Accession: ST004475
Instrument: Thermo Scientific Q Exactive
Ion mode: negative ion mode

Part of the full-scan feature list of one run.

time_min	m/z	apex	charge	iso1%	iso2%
1.25	373.187	1.1e5	-	-	-
1.25	181.009	1.1e5	-	-	-
1.25	273.098	9.0e4	-	-	-
1.26	203.092	3.5e5	-	-	-
1.26	289.129	3.4e5	-	-	-
1.26	229.108	2.3e5	-	-	-
1.26	117.929	1.9e5	-	-	-
1.26	454.188	1.4e5	-	-	-
1.26	375.202	1.3e5	-	-	-
1.27	159.939	1.8e5	-	-	-
1.27	103.957	1.2e5	-	-	-
1.27	227.092	1.1e5	-	-	-
1.27	168.066	9.4e4	-	-	-
1.27	197.082	8.3e4	-	-	-
1.27	114.934	8.1e4	-	-	-
1.28	161.082	3.6e5	-	-	-
1.28	173.045	3.3e5	-	-	-
1.28	187.061	2.4e5	-	-	-
1.28	149.945	1.6e5	-	-	-
1.28	215.129	1.3e5	-	-	-
1.28	111.009	1.0e5	-	-	-
1.28	256.995	1.0e5	-	-	-
1.28	278.132	9.1e4	-	-	-
1.28	108.046	8.5e4	-	-	-
1.28	127.015	8.0e4	-	-	-
1.28	160.070	6.8e4	-	-	-
1.29	147.946	3.4e5	-	-	-
1.29	157.872	2.3e5	-	-	-
1.29	191.092	2.3e5	-	-	-
1.29	153.981	1.7e5	-	-	-
1.29	127.997	1.6e5	-	-	-
1.29	220.996	1.5e5	-	-	-
1.29	131.035	1.4e5	-	-	-
1.29	90.028	1.4e5	-	-	-
1.29	202.072	9.1e4	-	-	-
1.29	194.906	8.6e4	-	-	-
1.29	203.056	8.4e4	-	-	-
1.29	159.869	8.3e4	-	-	-
1.29	152.035	7.4e4	-	-	-
1.29	152.047	6.8e4	-	-	-
1.29	96.009	6.7e4	-	-	-
1.30	173.082	2.8e5	-	-	-
1.30	219.087	2.6e5	-	-	-
1.30	171.958	2.1e5	-	-	-
1.30	114.936	2.1e5	-	-	-
1.30	412.192	1.9e5	-	-	-
1.30	115.004	1.5e5	-	-	-
1.30	130.051	1.4e5	-	-	-
1.30	144.067	1.2e5	-	-	-
1.30	158.989	1.1e5	-	-	-
1.30	142.051	1.1e5	-	-	-
1.30	156.001	1.0e5	-	-	-
1.30	163.076	7.4e4	-	-	-
1.30	125.024	6.6e4	-	-	-
1.31	235.974	2.6e5	-	-	-
1.31	133.051	2.1e5	-	-	-
1.31	176.817	1.9e5	-	-	-
1.31	381.009	1.6e5	-	-	-
1.31	263.012	1.4e5	-	-	-
1.31	387.026	1.3e5	-	-	-
1.31	135.971	1.2e5	-	-	-
1.31	94.972	1.2e5	-	-	-
1.31	126.936	1.1e5	-	-	-
1.31	146.046	1.0e5	-	-	-
1.31	484.213	1.0e5	-	-	-
1.31	166.014	9.8e4	-	-	-
1.31	151.051	9.3e4	-	-	-
1.31	173.956	9.0e4	-	-	-
1.31	125.036	8.6e4	-	-	-
1.31	170.082	8.2e4	-	-	-
1.31	129.092	7.7e4	-	-	-
1.31	139.015	7.6e4	-	-	-
1.31	217.105	7.5e4	-	-	-
1.31	440.223	6.8e4	-	-	-
1.31	163.061	6.0e4	-	-	-
1.31	122.061	6.0e4	-	-	-
1.31	219.972	5.6e4	-	-	-
1.32	456.182	2.4e5	-	-	-
1.32	283.028	2.4e5	-	-	-
1.32	169.849	1.6e5	-	-	-
1.32	143.035	1.4e5	-	-	-
1.32	115.921	1.2e5	-	-	-
1.32	182.922	1.1e5	-	-	-
1.32	84.951	9.8e4	-	-	-
1.32	246.008	8.8e4	-	-	-
1.32	153.017	7.9e4	-	-	-
1.32	99.020	6.3e4	-	-	-
1.32	463.012	5.8e4	-	-	-
1.33	202.026	3.5e5	1	16	-
1.33	178.815	2.7e5	-	-	-
1.33	148.906	2.3e5	-	-	-
1.33	249.027	2.1e5	-	-	-
1.33	189.077	2.0e5	-	-	-
1.33	164.035	1.7e5	-	-	-
1.33	167.851	1.4e5	-	-	-
1.33	172.040	1.4e5	-	-	-
1.33	116.043	1.3e5	-	-	-
1.33	345.015	1.2e5	-	-	-
1.33	116.935	1.1e5	-	-	-
1.33	94.030	1.0e5	-	-	-
1.33	224.023	1.0e5	-	-	-
1.33	172.098	1.0e5	-	-	-
1.33	83.050	9.7e4	-	-	-
1.33	139.040	8.6e4	-	-	-
1.33	142.917	8.0e4	-	-	-
1.33	196.073	5.9e4	-	-	-
1.33	186.085	5.7e4	-	-	-
1.33	186.113	5.7e4	-	-	-
1.34	248.997	3.0e5	-	-	-
1.34	147.066	2.4e5	-	-	-
1.34	143.991	2.4e5	-	-	-
1.34	239.033	1.4e5	-	-	-
1.34	183.005	1.3e5	-	-	-
1.34	328.984	1.3e5	-	-	-
1.34	72.993	1.3e5	-	-	-
1.34	159.030	1.2e5	-	-	-
1.34	112.015	1.0e5	-	-	-
1.34	166.051	7.9e4	-	-	-
1.34	100.926	6.6e4	-	-	-
1.34	261.098	6.2e4	-	-	-
1.34	140.036	5.9e4	-	-	-
1.34	102.020	5.4e4	-	-	-
1.35	202.091	2.9e5	-	-	-
1.35	100.946	2.8e5	-	-	-
1.35	216.033	1.1e5	-	-	-
1.35	140.919	9.4e4	-	-	-
1.35	178.051	8.6e4	-	-	-
1.35	90.019	7.8e4	-	-	-
1.35	197.118	6.1e4	-	-	-
1.36	205.071	1.1e5	-	-	-
1.36	174.987	1.1e5	-	-	-
1.36	182.009	8.5e4	-	-	-
1.36	232.975	6.4e4	-	-	-
1.36	156.998	5.9e4	-	-	-
1.38	119.947	3.2e5	-	-	-
1.38	144.045	2.9e5	-	-	-
1.38	121.944	1.1e5	-	-	-
1.38	77.015	1.1e5	-	-	-
1.38	427.169	1.0e5	-	-	-
1.38	83.001	9.6e4	-	-	-
1.39	144.074	5.0e4	-	-	-
1.40	189.861	3.2e5	-	-	-
1.40	191.859	1.6e5	-	-	-
1.40	71.013	1.4e5	-	-	-
1.40	92.034	1.4e5	-	-	-
1.40	221.852	1.0e5	-	-	-
1.40	215.010	9.3e4	-	-	-
1.40	219.855	8.6e4	-	-	-
1.40	139.023	7.9e4	-	-	-
1.40	842.582	7.9e4	-	-	-
1.40	266.804	6.8e4	-	-	-
1.40	865.578	6.3e4	-	-	-
1.41	156.866	3.1e5	-	-	-
1.41	151.874	2.4e5	-	-	-
1.41	866.591	1.5e5	1	45	-
1.41	868.607	1.2e5	1	51	-
1.41	143.868	9.8e4	-	-	-
1.41	268.801	9.7e4	-	-	-
1.41	817.579	8.6e4	-	-	-
1.41	568.093	6.0e4	-	-	-
1.41	315.978	5.1e4	-	-	-
1.42	136.862	2.5e5	-	-	-
1.42	173.829	1.5e5	-	-	-
1.42	175.839	1.4e5	-	-	-
1.42	138.860	1.3e5	-	-	-
1.42	211.946	6.5e4	-	-	-
1.42	208.845	6.1e4	-	-	-
1.42	139.015	5.8e4	-	-	-
1.42	278.995	5.6e4	-	-	-
1.42	158.863	5.5e4	-	-	-
1.42	187.861	4.9e4	-	-	-
1.43	203.799	2.1e5	-	-	-
1.43	173.842	1.3e5	-	-	-
1.43	170.848	6.3e4	-	-	-
1.43	202.072	5.8e4	-	-	-
1.43	365.117	5.6e4	-	-	-
1.43	179.842	4.1e4	-	-	-
1.44	126.905	2.6e5	-	-	-
1.44	195.724	1.9e5	-	-	-
1.44	171.831	1.8e5	-	-	-
1.44	194.956	1.4e5	-	-	-
1.44	194.906	1.1e5	-	-	-
1.44	199.715	1.1e5	-	-	-
1.44	514.284	8.9e4	-	-	-
1.44	214.988	8.6e4	-	-	-
1.44	178.859	8.3e4	-	-	-
1.44	208.934	8.1e4	-	-	-
1.44	83.001	7.1e4	-	-	-
1.44	239.013	7.0e4	-	-	-
1.44	319.055	6.5e4	-	-	-
1.44	319.140	6.2e4	-	-	-
1.44	177.860	5.7e4	-	-	-
1.44	162.773	5.3e4	-	-	-
1.44	396.278	5.3e4	-	-	-
1.44	312.908	4.7e4	-	-	-
1.44	149.061	4.4e4	-	-	-
1.44	155.083	4.2e4	-	-	-
1.45	197.897	2.7e5	-	-	-
1.45	197.720	1.3e5	-	-	-
1.45	152.884	1.2e5	-	-	-
